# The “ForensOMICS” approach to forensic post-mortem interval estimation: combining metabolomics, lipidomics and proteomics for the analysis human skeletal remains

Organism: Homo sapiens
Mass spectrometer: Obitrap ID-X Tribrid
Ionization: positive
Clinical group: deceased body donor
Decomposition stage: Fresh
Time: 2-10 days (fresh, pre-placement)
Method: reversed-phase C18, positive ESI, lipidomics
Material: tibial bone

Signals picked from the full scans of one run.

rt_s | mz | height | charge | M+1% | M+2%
716 | 891.8134 | 3.7e5 | - | - | -
716 | 658.4760 | 2.9e5 | - | - | -
717 | 820.5991 | 4.3e5 | - | - | -
717 | 817.6451 | 3.6e5 | - | - | -
717 | 640.5371 | 3.4e5 | - | - | -
717 | 616.4893 | 3.2e5 | - | - | -
717 | 407.3376 | 3.1e5 | - | - | -
717 | 858.6020 | 6.3e5 | - | - | -
718 | 521.4572 | 3.7e5 | - | - | -
718 | 917.8288 | 4.5e5 | - | - | -
719 | 836.0884 | 1.6e6 | - | - | -
719 | 867.6838 | 6.1e5 | - | - | -
719 | 573.4890 | 6.0e5 | - | - | -
719 | 993.7495 | 5.5e5 | - | - | -
719 | 549.4886 | 5.5e5 | 1 | 57 | -
719 | 547.4729 | 5.2e5 | - | - | -
719 | 1140.8204 | 5.1e5 | - | - | -
719 | 887.6103 | 4.5e5 | - | - | -
719 | 728.5893 | 4.4e5 | - | - | -
719 | 829.7233 | 3.6e5 | - | - | -
719 | 946.1555 | 2.9e5 | - | - | -
719 | 746.5279 | 2.7e5 | - | - | -
719 | 888.7999 | 1.5e6 | 1 | 61 | -
719 | 839.8544 | 9.3e5 | - | - | -
720 | 575.5042 | 8.7e5 | - | - | -
720 | 601.5198 | 6.3e5 | - | - | -
720 | 452.3231 | 5.2e5 | - | - | -
720 | 904.8157 | 5.2e5 | - | - | -
720 | 924.1413 | 5.0e5 | - | - | -
720 | 880.6146 | 4.7e5 | - | - | -
720 | 846.4468 | 4.5e5 | - | - | -
720 | 421.3533 | 4.2e5 | - | - | -
720 | 548.7285 | 3.2e5 | - | - | -
721 | 702.5034 | 3.6e5 | - | - | -
722 | 408.3332 | 3.1e5 | - | - | -
722 | 879.7323 | 1.4e6 | - | - | -
722 | 1080.7988 | 1.0e6 | - | - | -
722 | 948.7190 | 8.9e5 | - | - | -
722 | 893.7001 | 8.6e5 | - | - | -
722 | 1124.8249 | 7.3e5 | 1 | 69 | -
